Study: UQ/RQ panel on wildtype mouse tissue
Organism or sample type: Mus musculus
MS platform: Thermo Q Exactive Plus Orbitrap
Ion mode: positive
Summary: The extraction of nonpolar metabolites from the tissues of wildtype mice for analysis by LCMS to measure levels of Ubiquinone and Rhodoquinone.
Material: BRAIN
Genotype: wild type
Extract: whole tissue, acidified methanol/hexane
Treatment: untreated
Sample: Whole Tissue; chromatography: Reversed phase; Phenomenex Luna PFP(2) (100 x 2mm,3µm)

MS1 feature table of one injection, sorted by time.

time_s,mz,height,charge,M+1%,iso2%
583,848.664,4.3e4,-,-,-
583,746.613,3.9e4,-,-,-
583,870.459,3.3e4,-,-,-
583,818.608,3.3e4,-,-,-
583,955.794,3.2e4,-,-,-
583,795.406,3.1e4,-,-,-
583,769.566,2.7e4,-,-,-
583,910.001,1.9e4,-,-,-
583,626.637,1.7e4,2,89,-
583,811.597,5.0e4,-,-,-
583,850.687,3.5e4,1,54,-
583,763.508,3.2e4,-,-,-
583,610.731,2.7e4,-,-,-
583,649.675,2.2e4,-,-,-
583,979.393,2.0e4,-,-,-
583,871.980,2.0e4,-,-,-
583,696.672,1.8e4,-,-,-
583,724.532,1.5e4,-,-,-
583,923.521,5.2e4,-,-,-
583,937.547,5.0e4,-,-,-
583,621.748,3.1e4,-,-,-
583,624.733,2.8e4,-,-,-
583,611.727,2.7e4,-,-,-
583,679.693,2.4e4,-,-,-
583,606.790,2.3e4,-,-,-
583,619.791,2.1e4,-,-,-
583,647.675,2.0e4,-,-,-
583,888.503,2.0e4,-,-,-
583,732.553,1.9e4,-,-,-
583,962.351,1.6e4,-,-,-
583,686.401,1.6e4,-,-,-
583,881.476,5.8e4,-,-,-
583,632.776,5.4e4,-,-,-
583,951.564,5.3e4,1,47,-
583,622.744,4.0e4,-,-,-
583,889.522,3.7e4,-,-,-
583,611.720,2.6e4,-,-,-
583,897.977,2.6e4,-,-,-
583,736.571,2.3e4,-,-,-
583,635.764,2.1e4,-,-,-
583,816.686,2.0e4,-,-,-
583,834.455,1.8e4,-,-,-
583,943.476,5.4e4,-,-,-
583,631.783,4.2e4,-,-,-
583,612.718,2.8e4,-,-,-
583,658.699,2.7e4,-,-,-
583,842.989,2.7e4,-,-,-
583,614.718,2.2e4,-,-,-
583,680.691,2.0e4,-,-,-
583,657.985,2.0e4,-,-,-
583,648.764,1.9e4,-,-,-
583,690.717,1.8e4,-,-,-
583,700.749,1.8e4,-,-,-
583,844.577,1.8e4,-,-,-
583,893.481,5.5e4,-,-,-
583,918.523,4.0e4,-,-,-
583,623.739,3.3e4,1,56,-
583,633.769,2.8e4,-,-,-
583,896.986,2.8e4,-,-,-
583,826.674,2.5e4,-,-,-
583,662.707,1.6e4,-,-,-
583,636.759,1.5e4,-,-,-
583,867.606,3.1e4,1,71,-
583,663.337,2.8e4,-,-,-
583,689.724,1.8e4,-,-,-
583,630.777,1.7e4,-,-,-
583,691.723,1.6e4,-,-,-
584,897.991,3.8e4,-,-,-
584,924.522,3.4e4,-,-,-
584,729.412,2.1e4,-,-,-
584,681.689,1.8e4,-,-,-
584,994.398,1.7e4,-,-,-
584,908.506,4.9e4,-,-,-
584,909.521,4.3e4,-,-,-
584,825.461,3.3e4,-,-,-
584,824.584,2.7e4,-,-,-
584,996.376,2.6e4,-,-,-
584,661.715,1.9e4,-,-,-
584,698.413,1.9e4,-,-,-
584,869.456,5.9e4,-,-,-
584,923.023,5.7e4,2,88,-
584,811.584,5.0e4,-,-,-
584,769.554,4.4e4,-,-,-
584,922.016,3.3e4,-,-,-
584,966.575,3.1e4,-,-,-
584,972.392,3.1e4,-,-,-
584,915.964,2.8e4,-,-,-
584,998.408,2.1e4,-,-,-
584,707.365,2.0e4,-,-,-
584,896.021,1.8e4,-,-,-
584,618.790,1.5e4,-,-,-
584,960.349,5.1e4,1,54,-
584,858.960,5.0e4,-,-,-
584,845.430,4.7e4,-,-,-
584,829.451,4.3e4,-,-,-
584,806.585,3.7e4,-,-,-
584,784.592,3.2e4,-,-,-
584,938.433,3.2e4,-,-,-
584,782.548,2.9e4,-,-,-
584,902.488,2.7e4,-,-,-
